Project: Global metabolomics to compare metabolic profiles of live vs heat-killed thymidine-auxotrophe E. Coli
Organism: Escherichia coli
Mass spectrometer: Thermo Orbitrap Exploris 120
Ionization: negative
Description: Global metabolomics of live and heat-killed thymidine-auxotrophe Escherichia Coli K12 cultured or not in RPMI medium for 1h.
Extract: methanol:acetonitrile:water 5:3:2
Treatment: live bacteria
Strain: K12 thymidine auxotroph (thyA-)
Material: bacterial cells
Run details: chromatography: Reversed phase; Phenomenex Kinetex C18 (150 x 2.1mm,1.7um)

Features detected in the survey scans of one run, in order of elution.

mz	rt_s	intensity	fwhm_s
121.030	269	8.1e4	2
94.981	270	1.6e5	2
103.040	270	1.5e5	2
141.017	270	5.4e5	3
121.030	271	9.8e4	10
159.894	271	5.8e5	3
234.872	271	4.0e5	3
112.986	271	2.0e5	1
136.892	271	4.3e5	3
83.025	271	3.5e5	21
68.014	271	1.8e5	13
98.025	271	9.4e4	18
97.041	271	6.3e4	48
127.001	272	3.4e5	3
89.024	272	1.9e5	2
103.040	272	1.5e5	4
161.894	272	3.4e5	4
98.025	273	8.1e4	2
159.894	273	5.6e5	4
112.986	274	2.1e5	3
160.893	274	5.8e5	5
156.895	274	5.0e5	4
234.872	274	3.8e5	6
136.892	275	4.0e5	3
141.017	275	5.1e5	6
112.986	276	2.2e5	2
89.024	276	1.8e5	5
156.895	276	4.5e5	2
136.892	276	4.1e5	2
159.894	277	5.1e5	3
127.001	277	3.4e5	1
94.981	278	1.5e5	2
136.892	278	3.8e5	2
112.986	278	2.1e5	4
89.024	278	1.7e5	2
126.965	279	5.9e5	15
89.024	279	1.7e5	1
159.894	279	4.9e5	2
156.895	280	4.7e5	4
160.893	280	5.4e5	5
234.872	280	3.1e5	1
112.986	281	2.1e5	5
89.024	281	1.7e5	2
93.021	281	1.6e5	11
141.017	282	5.2e5	3
234.872	282	3.5e5	2
89.024	283	1.9e5	3
121.030	283	8.4e4	4
136.892	283	4.8e5	5
103.040	283	1.7e5	12
159.894	283	5.0e5	5
141.017	284	5.1e5	3
127.001	284	3.5e5	4
239.871	284	2.1e5	3
98.025	284	9.7e4	15
109.041	284	6.6e4	13
75.009	285	1.3e5	31
127.001	285	3.5e5	2
126.965	285	5.8e5	9
121.030	285	8.9e4	5
112.986	286	2.1e5	1
162.893	287	7.0e5	2
160.893	287	4.9e5	2
136.892	287	3.8e5	3
239.871	287	2.1e5	9
89.024	287	1.9e5	2
141.017	288	4.8e5	4
127.001	288	3.2e5	1
94.981	288	1.4e5	4
160.893	289	4.8e5	4
159.894	289	4.6e5	2
127.001	289	3.3e5	3
112.986	290	2.2e5	6
94.981	290	1.4e5	4
89.024	290	1.7e5	3
103.040	290	1.5e5	4
98.025	290	8.3e4	3
159.894	291	4.3e5	1
117.929	291	2.6e5	3
161.894	292	2.7e5	3
118.016	292	6.4e4	2
116.972	292	1.0e5	8
156.895	292	3.7e5	1
127.001	292	3.2e5	1
162.893	293	6.5e5	2
136.892	293	4.1e5	4
159.894	293	4.4e5	2
89.024	293	1.7e5	2
94.981	293	1.2e5	1
160.893	293	4.6e5	2
126.965	294	5.4e5	2
162.893	295	6.4e5	5
160.893	295	4.4e5	6
159.894	295	4.2e5	2
94.981	295	1.3e5	2
141.017	295	5.0e5	2
117.929	295	2.6e5	2
127.001	295	3.1e5	2
121.030	295	8.5e4	8
126.965	296	5.9e5	3
